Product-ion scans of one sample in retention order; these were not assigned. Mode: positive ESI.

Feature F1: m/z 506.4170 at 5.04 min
88.077   66
88.113   593
432.280   59
471.218   61
506.422   999

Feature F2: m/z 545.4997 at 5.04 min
59.059   8
95.083   45
149.129   25
161.133   7
163.151   26
173.129   14
175.146   14
179.186   28
191.175   7
245.227   16
257.231   8
317.244   18
405.370   21
451.357   43
510.336   23
527.478   35
527.489   24
545.498   999

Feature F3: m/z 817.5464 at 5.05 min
163.111   57
179.105   21
184.070   20
203.144   6
219.173   255
346.172   9
364.186   19
470.228   59
526.292   52
538.289   13
576.265   100
582.352   11
632.332   155
688.392   269
744.460   112
757.389   5
758.533   7
783.574   11
799.555   16
800.520   57
817.545   999

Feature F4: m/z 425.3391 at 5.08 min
88.109   12
88.116   52
95.089   7
97.102   7
102.130   7
172.978   9
191.178   10
239.149   16
313.174   6
393.340   7
407.368   64
425.335   999

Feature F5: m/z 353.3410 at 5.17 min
69.071   407
74.097   17
75.104   17
95.082   9
109.103   15
117.089   10
119.086   21
267.269   24
285.280   182
303.293   8
335.332   44
353.344   999

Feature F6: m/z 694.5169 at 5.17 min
184.072   8
236.236   14
280.264   27
346.015   14
357.243   10
419.244   8
448.781   23
449.287   9
474.466   89
475.472   21
492.477   117
493.480   34
579.534   22
610.395   15
624.405   18
654.414   36
655.419   8
664.980   83
665.480   56
692.260   8
692.791   13
694.517   999

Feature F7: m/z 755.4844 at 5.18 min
184.072   10
514.459   154
638.451   294
696.484   24
697.524   655
755.483   999

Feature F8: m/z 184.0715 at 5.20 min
56.051   9
58.067   15
59.074   15
60.081   24
70.066   27
71.075   93
80.973   9
80.981   11
83.002   15
84.081   15
86.098   102
86.123   11
98.984   105
101.009   12
101.109   8
104.117   37
124.025   9
124.999   358
149.025   25
166.068   31
184.073   999

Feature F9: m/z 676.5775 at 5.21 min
86.097   13
124.999   28
184.073   999
185.076   250
658.535   37
674.366   23

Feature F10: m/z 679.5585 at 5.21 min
59.061   9
124.999   12
184.073   714
185.076   279
186.078   195
186.098   8
187.079   49
188.079   19
226.118   9
455.206   26
623.402   8
661.428   31
661.549   8
679.555   999

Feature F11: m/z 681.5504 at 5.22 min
468.474   22
474.467   15
492.480   11
498.484   188
620.485   8
621.308   8
621.477   6
622.478   322
681.551   999

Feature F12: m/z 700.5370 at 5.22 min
184.072   34
495.476   5
498.483   19
514.456   14
515.463   47
516.465   46
517.469   114
622.461   10
640.461   43
641.460   255
698.278   5
698.528   5
700.534   999

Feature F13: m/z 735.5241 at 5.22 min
184.073   271
223.047   51
416.189   55
459.779   174
474.466   59
503.289   114
514.460   432
515.464   131
545.444   47
549.491   63
552.476   271
638.452   484
654.411   69
675.951   53
675.978   70
676.466   566
677.549   244
697.527   999
698.517   208
705.507   590
706.011   231
714.436   72

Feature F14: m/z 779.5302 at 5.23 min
104.107   13
184.073   88
514.460   149
616.422   18
638.456   267
697.524   999
698.530   23
720.458   16
779.531   979

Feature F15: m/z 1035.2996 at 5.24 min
514.461   69
638.452   202
639.465   123
640.457   26
697.529   999
698.530   516
698.571   21
699.526   58
699.557   21
975.394   57
975.439   16
1031.804   58
1035.295   397

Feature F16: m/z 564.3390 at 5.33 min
88.112   12
104.106   11
180.954   6
184.067   8
203.141   37
219.173   579
260.163   281
282.041   25
283.048   8
303.166   24
346.175   390
504.305   14
547.320   12
547.465   11
564.342   999

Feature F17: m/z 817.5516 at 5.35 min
125.000   36
163.112   20
184.074   255
217.157   84
219.173   516
260.163   39
346.174   135
500.480   30
521.264   18
540.472   18
564.342   340
576.267   26
632.335   136
664.469   19
688.398   178
723.547   37
744.458   115
757.485   53
759.569   18
782.509   144
783.574   25
817.549   999

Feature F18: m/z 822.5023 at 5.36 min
184.073   163
219.173   7
304.020   10
382.173   8
540.479   8
541.476   7
586.324   13
595.335   7
604.331   11
639.498   34
719.412   10
723.540   15
724.545   32
740.002   9
740.518   22
762.505   7
763.483   47
765.423   10
804.541   9
804.560   11
819.920   11
822.506   999

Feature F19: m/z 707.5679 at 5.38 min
184.072   21
185.075   8
494.487   18
500.480   14
518.491   11
524.498   128
648.493   271
705.267   7
707.566   999

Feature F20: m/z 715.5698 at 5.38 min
184.072   51
198.088   337
262.248   74
500.482   128
517.491   32
524.502   270
524.528   38
535.490   33
540.479   127
541.481   100
648.497   269
649.494   131
656.433   79
664.465   338
665.466   110
683.459   199
697.543   176
698.488   38
706.562   25
707.568   774
708.570   204
715.566   999

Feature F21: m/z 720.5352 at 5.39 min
86.096   6
184.072   27
262.250   7
280.263   24
346.011   5
461.790   26
462.291   5
500.482   86
501.481   16
518.491   116
519.496   22
636.404   9
654.408   9
680.424   13
680.446   5
690.994   92
691.500   47
702.561   5
718.209   6
718.233   10
720.532   999

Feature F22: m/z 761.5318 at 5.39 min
184.073   296
185.076   55
444.220   124
472.778   53
473.277   39
504.303   58
540.476   143
541.476   57
575.507   39
664.464   265
665.471   82
680.435   98
701.983   174
702.483   72
703.544   36
703.566   82
723.538   560
724.542   107
731.523   285
732.019   221
759.202   68
761.537   999

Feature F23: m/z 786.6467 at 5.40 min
71.073   8
86.097   112
125.001   11
184.072   211
185.076   5
198.088   31
219.172   8
350.169   20
575.504   6
599.516   7
600.505   58
715.557   14
715.578   8
723.541   24
724.539   11
727.465   6
727.479   18
728.515   34
745.521   6
768.538   6
786.644   999

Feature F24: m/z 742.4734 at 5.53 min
125.001   15
146.979   15
162.955   41
184.073   597
488.479   26
528.475   353
558.487   41
559.485   53
601.513   26
652.468   141
683.403   199
683.449   23
683.478   119
695.570   20
697.524   13
707.523   14
711.536   65
712.544   30
713.035   14
725.524   25
740.125   14
742.481   999

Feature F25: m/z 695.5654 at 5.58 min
482.488   22
488.485   12
506.492   20
512.500   130
580.536   8
636.493   289
695.566   999

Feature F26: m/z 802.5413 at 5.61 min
146.981   8
184.072   7
203.142   7
219.174   429
220.177   192
597.487   18
619.470   93
729.466   9
743.463   94
785.529   76
799.951   5
802.544   999

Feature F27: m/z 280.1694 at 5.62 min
57.071   15
121.029   54
122.031   47
149.023   999
150.026   999
205.086   34
206.089   103

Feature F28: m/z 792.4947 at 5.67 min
162.952   12
184.072   149
339.290   23
409.174   16
431.216   17
490.287   69
512.269   6
542.312   8
609.394   6
609.436   40
651.520   7
733.423   199
733.471   5
789.956   7
792.496   999

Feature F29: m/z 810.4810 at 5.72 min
146.981   9
184.072   106
339.285   11
547.475   25
569.453   78
585.524   10
625.518   112
625.555   8
627.495   15
627.539   11
627.589   8
666.492   12
693.443   98
725.555   25
751.493   26
751.571   17
752.519   439
752.563   9
760.492   7
792.581   13
807.983   9
810.479   999

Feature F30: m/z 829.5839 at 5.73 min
184.072   120
219.172   20
503.337   10
548.479   8
622.487   6
646.482   37
753.511   6
769.488   15
769.505   13
770.465   10
770.497   16
781.541   6
811.607   15
826.899   28
829.580   999

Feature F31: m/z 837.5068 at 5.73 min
86.097   8
146.980   14
547.469   19
569.453   72
577.517   141
601.518   8
652.539   17
654.573   18
693.444   136
696.464   6
752.520   585
753.535   8
778.492   9
778.593   9
778.620   6
779.534   26
804.544   9
819.586   9
837.496   999

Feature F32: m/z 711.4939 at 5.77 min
146.981   30
488.483   18
528.474   625
570.456   20
652.468   999

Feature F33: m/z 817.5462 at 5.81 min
124.999   20
179.106   95
184.072   272
219.173   421
235.168   23
494.319   11
560.248   17
583.503   13
688.394   28
730.529   22
730.551   20
744.458   93
756.543   15
756.565   21
758.448   11
759.562   24
778.525   14
779.542   24
780.540   17
800.508   25
800.529   14
817.547   999

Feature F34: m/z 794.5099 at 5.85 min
124.999   37
162.955   32
184.073   999
185.076   163
186.076   47
198.089   38
653.551   107
735.437   145
780.558   45
794.505   600

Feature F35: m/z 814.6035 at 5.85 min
184.072   318
341.299   18
342.308   12
627.531   100
628.537   24
629.453   12
631.471   74
673.506   30
703.579   35
755.460   91
756.552   999
811.905   10
814.603   233

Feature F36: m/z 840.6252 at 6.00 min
184.073   154
627.531   13
655.556   18
657.483   13
781.479   13
782.568   999
840.614   259

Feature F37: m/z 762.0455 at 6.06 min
164.006   16
184.073   253
185.074   17
346.017   18
472.251   15
500.312   16
500.327   19
502.330   81
503.333   20
573.488   47
577.515   30
579.492   54
599.501   67
621.487   91
621.920   23
703.477   109
708.459   24
719.464   35
725.559   31
732.511   27
756.558   62
762.045   999

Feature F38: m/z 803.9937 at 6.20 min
86.097   42
146.981   69
184.073   509
185.076   68
186.076   14
313.270   15
489.239   18
579.530   51
599.504   109
619.478   17
621.486   999
717.588   13
732.544   18
732.604   11
732.627   18
743.092   15
745.478   979
782.563   26
783.577   51
784.578   41
801.952   34
802.021   28

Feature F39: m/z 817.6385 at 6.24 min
86.097   74
184.074   327
185.077   52
198.089   27
478.334   13
631.554   24
632.554   36
634.488   15
745.496   18
746.570   99
757.549   19
758.479   36
758.579   45
759.569   164
771.492   11
804.549   43
805.550   26
806.540   14
806.570   56
807.578   10
815.000   20
817.635   999

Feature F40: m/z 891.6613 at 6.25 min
86.096   79
184.072   101
198.087   7
567.549   11
605.547   24
630.544   24
807.563   41
808.577   127
820.582   138
874.509   43
891.654   999

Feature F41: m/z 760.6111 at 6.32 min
86.097   28
124.999   67
184.072   999
185.075   557
186.077   338
497.342   18
498.345   18
577.510   12
758.127   91

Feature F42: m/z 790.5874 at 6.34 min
184.072   371
339.287   13
478.327   21
503.329   14
526.327   17
605.549   584
649.518   999
661.922   19
782.566   22

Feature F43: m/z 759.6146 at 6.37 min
86.098   39
125.000   86
184.072   999
184.790   14
184.956   85
185.075   294
496.338   19
497.342   29
503.331   10
576.504   15
757.129   124

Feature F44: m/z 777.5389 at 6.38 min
184.072   28
443.261   7
478.327   122
479.327   15
490.293   8
502.262   11
502.327   155
503.330   18
521.303   8
575.500   54
576.508   10
637.420   19
649.420   48
649.922   18
664.262   18
737.439   25
761.445   8
772.509   9
775.026   10
775.055   8
775.549   8
777.541   999

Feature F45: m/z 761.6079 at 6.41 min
125.000   28
184.073   999
185.076   495
186.077   376
187.080   54
759.126   49

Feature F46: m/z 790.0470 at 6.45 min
125.000   16
184.073   999
478.326   11
480.344   12
502.329   25
504.341   11
550.325   40
601.517   12
605.548   469
649.516   480
788.033   20
790.042   60

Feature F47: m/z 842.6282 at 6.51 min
125.000   22
184.073   395
185.077   10
657.569   30
659.502   69
759.571   62
783.495   86
784.583   935
842.618   999

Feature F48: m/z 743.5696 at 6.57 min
184.073   114
185.077   12
601.518   83
602.521   999

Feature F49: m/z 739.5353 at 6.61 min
133.102   30
184.074   56
184.085   35
185.077   53
186.080   213
379.282   51
531.538   30
556.506   348
556.556   154
598.488   96
598.527   999
680.496   901
680.544   272

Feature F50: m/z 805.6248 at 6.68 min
184.072   999
185.076   135
570.522   31
620.563   33
622.486   235
664.532   58
746.478   223
747.489   63
784.584   50

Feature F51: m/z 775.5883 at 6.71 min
184.073   139
185.076   44
186.077   30
292.299   6
385.273   147
386.277   191
390.276   81
391.280   73
508.280   6
509.284   8
634.527   46
757.535   14
768.591   5
773.073   7
775.583   999

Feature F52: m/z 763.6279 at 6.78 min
125.000   27
184.073   999
185.076   496
186.078   387
187.080   60
761.133   49

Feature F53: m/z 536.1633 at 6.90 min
73.048   23
147.065   117
149.045   79
167.052   10
207.033   27
221.083   76
223.063   53
225.043   10
265.019   43
280.170   27
281.050   992
297.083   23
299.061   244
324.986   19
326.966   147
341.017   109
344.976   34
359.030   26
415.037   300
503.107   421
519.138   317
536.166   999

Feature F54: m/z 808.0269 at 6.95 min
86.097   13
146.981   106
184.072   259
465.237   16
524.310   18
603.533   173
625.515   764
749.507   999
788.608   11
805.980   49

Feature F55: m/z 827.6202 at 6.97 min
166.059   26
184.072   999
185.075   148
186.077   70
198.084   43
198.097   29
337.273   75
385.271   167
386.279   194
442.309   65
603.527   180
627.529   77
767.621   57
768.477   151
768.500   132
769.485   85
824.933   235

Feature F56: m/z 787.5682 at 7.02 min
86.098   35
125.000   76
184.073   999
184.790   17
184.957   66
185.075   322
524.370   20
525.373   32
604.537   16
785.069   137

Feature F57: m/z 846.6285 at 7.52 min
86.098   5
184.073   151
185.077   5
661.610   8
684.638   8
775.601   5
787.554   40
788.616   230
810.591   6
843.896   6
846.636   999

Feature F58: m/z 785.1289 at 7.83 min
125.001   19
184.072   999
185.074   29
264.267   33
265.268   10
282.281   10
283.282   21
584.572   13
587.598   13
601.512   14
602.520   31
623.619   28
644.584   16
644.620   11
726.509   39
767.661   164
783.038   15
783.113   58

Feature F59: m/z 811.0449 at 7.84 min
86.096   26
146.981   39
184.072   851
185.077   38
264.266   38
587.594   36
605.610   28
612.608   29
626.582   373
627.585   684
628.537   35
628.587   240
630.621   43
750.577   293
751.579   999
752.526   37
752.583   671
776.587   28
787.662   97
792.666   113
793.675   140
809.055   46

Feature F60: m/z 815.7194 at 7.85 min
125.000   25
184.073   999
185.076   327
186.077   116
797.680   55
813.058   29

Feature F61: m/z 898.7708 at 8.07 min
86.097   54
198.088   30
693.613   56
715.598   240
827.697   45
839.590   999
898.771   948

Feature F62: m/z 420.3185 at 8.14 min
93.069   15
118.920   16
121.028   14
136.931   22
149.022   34
162.946   185
171.135   33
180.956   59
184.073   35
222.017   40
240.030   37
250.259   25
264.265   79
301.206   11
313.002   76
315.194   23
325.040   101
355.083   12
362.378   12
411.313   246
411.812   107
420.318   999

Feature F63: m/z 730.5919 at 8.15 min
184.071   999
339.292   703
392.290   743
420.313   115
421.805   60
542.331   136
618.627   145
638.558   148
668.576   227
668.597   76

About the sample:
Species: Homo sapiens
Preparation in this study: Serum lipid extraction.
Sample: method: LC-QTOF positive mode; material: serum; clinical group: secondary progressive multiple sclerosis
Study: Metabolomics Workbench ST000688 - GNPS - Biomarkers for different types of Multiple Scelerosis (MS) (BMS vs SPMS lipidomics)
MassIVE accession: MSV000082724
